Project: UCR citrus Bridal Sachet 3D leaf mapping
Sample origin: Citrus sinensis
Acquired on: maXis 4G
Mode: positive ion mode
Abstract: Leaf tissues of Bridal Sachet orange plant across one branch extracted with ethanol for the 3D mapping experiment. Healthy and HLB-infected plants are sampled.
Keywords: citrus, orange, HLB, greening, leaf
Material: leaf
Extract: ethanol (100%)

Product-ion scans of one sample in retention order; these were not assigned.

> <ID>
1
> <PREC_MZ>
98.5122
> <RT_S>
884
      m/z INTENSITY
  82.9974        27
  87.0042      1000
  88.0061        35
  90.9476        73
  95.0079        31
  96.0098       574
  97.0100       273

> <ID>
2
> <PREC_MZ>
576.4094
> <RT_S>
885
      m/z INTENSITY
  89.0610        78
 105.0837        72
 115.9581        70
 133.0834       134
 135.0800        75
 147.0826       131
 149.0970        64
 164.1107        67
 165.0878       139
 174.0992        78
 177.1094       107
 178.1143        91
 220.8948       104
 233.1853        72
 277.2160       225
 283.1836        64
 321.2355       102
 358.3692        78
 399.8518        75
 429.6990        88
 447.2498        83
 493.6018        86
 505.9366        80
 511.2328        64
 526.9922        88
 559.3896       332
 560.3839       203
 576.4150      1000

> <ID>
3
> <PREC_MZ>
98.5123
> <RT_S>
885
      m/z INTENSITY
  78.0022        71
  87.0047       963
  88.0044        45
  88.0232        34
  95.0137        60
  96.0097      1000
  97.0106       131

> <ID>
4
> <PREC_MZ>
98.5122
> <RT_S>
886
      m/z INTENSITY
  77.9989        33
  78.9998        40
  86.0041        38
  87.0049      1000
  88.0047       170
  88.9534        21
  90.9477        47
  96.0089       839
  97.0094       200

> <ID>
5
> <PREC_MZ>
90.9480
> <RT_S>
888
      m/z INTENSITY
  77.9994       393
  79.0185       357
  87.0057       667
  88.0086       738
  88.0245      1000
  89.0156       322

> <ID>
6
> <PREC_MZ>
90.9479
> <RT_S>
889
      m/z INTENSITY
  79.0190       326
  87.0047       239
  87.9868       130
  88.0031      1000
  88.0242       739
  90.9450       380

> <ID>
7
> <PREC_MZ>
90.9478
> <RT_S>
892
      m/z INTENSITY
  74.9354        91
  79.0183       135
  87.0036      1000
  88.0049       582
  88.0257       154

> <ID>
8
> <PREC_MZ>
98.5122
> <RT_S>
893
      m/z INTENSITY
  77.9990        39
  86.0074        72
  87.0046       927
  89.0096        22
  96.0092      1000
  97.0096        53

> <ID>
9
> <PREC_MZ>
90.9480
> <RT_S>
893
      m/z INTENSITY
  76.0212        94
  84.1100        87
  87.0051      1000
  87.0302       102
  88.0053       234
  88.0236       336
  90.9495       115

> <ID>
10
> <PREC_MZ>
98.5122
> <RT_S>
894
      m/z INTENSITY
  78.0011        76
  87.0042      1000
  90.9504        24
  95.0105        32
  96.0090       713

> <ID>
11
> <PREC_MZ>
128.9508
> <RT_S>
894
      m/z INTENSITY
  84.0809       134
  88.9510       139
  90.9510        93
 104.9441        77
 118.9555        88
 118.9653       124
 119.0146       165
 123.9683        77
 124.9515       139
 125.9891        88
 128.9518      1000

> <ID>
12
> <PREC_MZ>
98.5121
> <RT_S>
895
      m/z INTENSITY
  78.0026        46
  87.0045      1000
  90.9490        55
  95.0163        33
  96.0098       847

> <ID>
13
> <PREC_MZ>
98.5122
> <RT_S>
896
      m/z INTENSITY
  78.0035        25
  87.0044       984
  88.0032        31
  90.9478        38
  95.0129        27
  96.0098      1000
  97.0090        56

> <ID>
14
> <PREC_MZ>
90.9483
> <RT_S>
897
      m/z INTENSITY
  78.0004        48
  87.0045      1000
  88.0026        66
  90.9486       323

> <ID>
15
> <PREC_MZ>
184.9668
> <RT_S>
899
      m/z INTENSITY
  89.9407       137
  90.9499       208
  91.9348        51
  97.9613        51
 100.9423        59
 113.9650       164
 114.9524        65
 115.9349        78
 124.9725        54
 128.9441        67
 130.9628        97
 131.9736       108
 133.9747        86
 141.9592       191
 143.9595        59
 145.9224        65
 146.9333        73
 148.9606       129
 150.9570        70
 153.9615        89
 154.9648        86
 159.9701      1000
 161.9721        59
 163.9255       119
 163.9402        78
 164.9823        94
 177.9793       102
 181.9504       377

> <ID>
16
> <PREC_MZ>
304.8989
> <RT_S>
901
      m/z INTENSITY
 113.0608        91
 133.9183        91
 176.9839       132
 177.8680       207
 194.8678        87
 194.9030       112
 197.8925       141
 198.8981       157
 208.8843        91
 213.8882       103
 214.8886       116
 224.9050        99
 226.9047       174
 231.9156       124
 233.8856        95
 235.8738       161
 236.8808       116
 251.8872        91
 253.8842      1000
 254.8912       306
 258.8899       124
 274.8506        95
 276.8963       203
 281.8776       145
 282.8851       331
 287.2253       120
 299.3736       124
 299.8622       112
